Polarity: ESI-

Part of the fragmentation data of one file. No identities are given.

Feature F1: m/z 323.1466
59.011;1000
165.053;505
227.202;377
147.043;166
61.987;135
41.996;112
103.054;74
237.131;74
280.138;74
72.990;54
153.039;54
96.956;36
113.055;36
118.977;36
136.988;36
143.064;36
191.052;36
210.121;36
227.162;36

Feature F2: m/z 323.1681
323.168;1000
297.153;122
59.011;109
227.202;81
183.008;16
210.035;15
184.013;13
96.959;10
279.181;10
61.987;8
126.903;8
209.020;8
237.058;8
251.071;8
157.119;6
185.149;6
197.025;6
198.034;6
223.043;6
227.158;6
252.084;6
265.085;6

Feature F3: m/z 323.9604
78.956;1000
167.981;106
154.974;80
59.010;53
79.961;53
96.967;53
148.962;53
155.974;53
166.969;53

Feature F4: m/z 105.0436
44.995;1000
59.011;81
43.003;41

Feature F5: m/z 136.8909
76.966;1000
59.012;601
45.990;399
58.991;399
80.963;399
94.977;399
99.922;399
41.996;202
64.950;202
66.006;202
78.956;202
79.954;202
91.014;202
93.028;202
136.888;202

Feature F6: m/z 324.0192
154.944;1000
59.011;724
41.998;483
61.983;483
128.064;483
148.003;483
126.013;241
143.071;241
144.064;241
172.952;241

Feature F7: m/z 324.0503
98.023;1000
242.081;1000
80.962;667
103.002;667
143.041;667
144.066;667
41.993;333
61.982;333
96.955;333
126.051;333
127.039;333
167.043;333
169.064;333
181.024;333
244.019;333
324.051;333

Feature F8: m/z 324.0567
102.999;1000
59.011;761
192.049;761
126.054;507
162.985;507
61.982;253
103.036;253
144.058;253
153.034;253
186.983;253

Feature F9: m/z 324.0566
80.962;1000
41.995;667
59.011;667
78.957;667
98.018;667
119.016;667
144.061;667
126.053;333
143.042;333
146.040;333
150.019;333
151.041;333
169.055;333
225.010;333
242.072;333
260.996;333

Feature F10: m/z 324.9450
96.966;1000
78.953;563
154.974;415
59.012;213
234.909;141
168.989;86
216.904;86
234.933;84
183.013;57
288.918;57

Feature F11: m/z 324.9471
59.011;1000
85.027;214
112.937;214
113.019;214
160.040;214
176.034;214
183.016;214
185.041;214
57.031;107
61.987;107
71.008;107
80.962;107
87.005;107
95.007;107
99.003;107
110.939;107
112.943;107
119.014;107
144.056;107
158.019;107
183.006;107
184.021;107

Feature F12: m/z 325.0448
78.956;1000
135.979;530
59.011;56
145.060;33
205.053;33

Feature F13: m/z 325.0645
96.964;1000
59.010;476
234.909;299
78.958;230
183.007;225
168.024;193
168.987;112
112.038;75
128.029;75
143.041;75
149.061;75
193.047;75
204.028;75
216.902;75
229.014;75
80.959;37
86.022;37
98.020;37
99.006;37
102.053;37
119.041;37
120.009;37

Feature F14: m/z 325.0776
78.956;1000
135.975;447
59.010;60
145.058;60
57.031;30
128.034;30
183.014;30
187.046;30
188.055;30
205.061;30

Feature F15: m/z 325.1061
61.986;1000
164.000;412
59.011;341
183.010;337
160.036;59
63.960;50
184.017;46
78.983;34
116.029;34
176.034;34

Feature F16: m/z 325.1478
183.009;1000
59.011;277
184.017;121
170.005;81
197.021;81
61.986;64
126.901;49
198.032;49
225.059;49

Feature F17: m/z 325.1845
325.186;1000
183.011;66
184.017;12
197.024;7

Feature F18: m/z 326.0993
145.058;1000
61.986;999
127.047;113
263.101;31

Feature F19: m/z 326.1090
105.018;1000

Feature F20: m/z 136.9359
76.968;1000
94.976;107
78.955;87
59.963;67
136.937;49
93.032;32

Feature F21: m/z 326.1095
105.016;1000
75.006;44

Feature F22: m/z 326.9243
59.011;1000
78.956;1000
96.964;664

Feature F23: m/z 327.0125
61.986;1000
59.011;467
184.999;355
228.005;333
200.010;200
212.994;200
41.995;133
115.010;133
157.001;133
160.011;133
256.002;133
267.232;133
45.992;67
60.017;67
85.022;67
101.059;67
119.014;67
184.006;67
212.002;67
265.133;67
299.269;67

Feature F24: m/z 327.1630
126.903;1000
59.011;92
291.202;48

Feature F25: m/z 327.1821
327.185;1000
59.011;891
162.099;336
41.997;256
61.984;256
110.974;256
109.029;171
131.029;171
139.121;171
165.053;171
171.102;171
179.101;171
183.138;171
185.149;171
199.171;171
209.119;171
219.172;171
252.101;171
265.151;171
281.170;171
309.200;171
44.996;85

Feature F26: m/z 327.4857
87.968;1000
140.970;1000
134.049;667
142.976;667
59.009;333
61.982;333
70.942;333
72.940;333
89.967;333
101.062;333
123.946;333
135.046;333
169.121;333
183.135;333
219.169;333

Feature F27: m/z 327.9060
126.902;1000

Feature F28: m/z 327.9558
78.954;1000
153.992;603
135.975;146
136.957;146
213.959;146
231.966;146
59.009;73
96.954;73
174.943;73

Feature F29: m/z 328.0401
153.029;1000
59.010;315
190.032;270
41.996;202
61.984;146
183.036;146
80.966;101
140.031;101
176.017;101
283.915;101
110.020;45
111.014;45
135.026;45
176.006;45
176.925;45
188.033;45
234.026;45
241.064;45
243.053;45
284.035;45

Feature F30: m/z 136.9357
76.966;1000
94.977;131
59.965;38
79.951;34
